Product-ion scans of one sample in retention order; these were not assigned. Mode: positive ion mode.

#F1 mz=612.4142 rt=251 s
> 30 % | 612.410
5–30 % | 212.120
≤ 5 % | 395.373	483.921	609.925

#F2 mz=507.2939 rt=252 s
> 30 % | 504.329	507.290	505.331
5–30 % | 161.061	444.305	392.207	422.806	421.247	445.309	447.262	377.963	197.077	236.135	335.151	181.116	179.070	437.292	336.267
≤ 5 % | 198.088	332.191

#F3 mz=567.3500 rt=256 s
> 30 % | 567.351
5–30 % | 565.417	281.159	504.320
≤ 5 % | 335.210

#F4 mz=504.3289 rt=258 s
> 30 % | 504.329	444.307
5–30 % | 392.212	502.302	332.189	442.287	236.130	445.301
≤ 5 % | 305.167	216.098	218.116	254.139	249.101	501.360	190.136	388.257	247.093	345.148	330.168	286.863	447.279	191.116	418.291	208.130

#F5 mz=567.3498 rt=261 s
> 30 % | 567.351
5–30 % | 565.417	311.288
≤ 5 % | 565.653	442.781

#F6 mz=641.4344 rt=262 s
> 30 % | 641.434
≤ 5 % | 633.115

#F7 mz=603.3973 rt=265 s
> 30 % | 542.344	543.347	292.156	430.223	370.194	490.239	246.150
5–30 % | 274.149	482.318	247.147	219.144	275.146	310.168	228.140	150.129	544.343	343.180	486.284	431.225	302.145	366.237	426.260	256.134	311.171	348.231	347.137	257.126	293.173

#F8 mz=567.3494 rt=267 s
> 30 % | 567.352
5–30 % | 565.419	431.289

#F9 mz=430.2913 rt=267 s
> 30 % | 430.292
5–30 % | 318.167
≤ 5 % | 319.179	427.337	428.344	384.873	374.230	387.253	318.846	322.851	311.294

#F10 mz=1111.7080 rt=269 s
> 30 % | 567.352
5–30 % | 568.355	569.350	565.424
≤ 5 % | 566.411	783.878	812.967	570.359

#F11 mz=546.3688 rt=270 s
> 30 % | 437.217	489.316	377.199	434.247	544.388
5–30 % | 225.081	307.073	362.219	543.352	485.288	419.216	378.195

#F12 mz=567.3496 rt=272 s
> 30 % | 567.349
5–30 % | 565.418
≤ 5 % | 564.378

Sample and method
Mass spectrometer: micrOTOF-Q II
Preparation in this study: Swabs soaked in ethyl acetate used to sample plant surfaces and soil; extracts analysed by LC-MS on a micrOTOF-Q II.
Material: standard mix in methanol
Run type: standard
Dose: 10 uM
Dataset: Tomato Plant 3D Swabs with controls
Keywords: plants, microbiome, soil
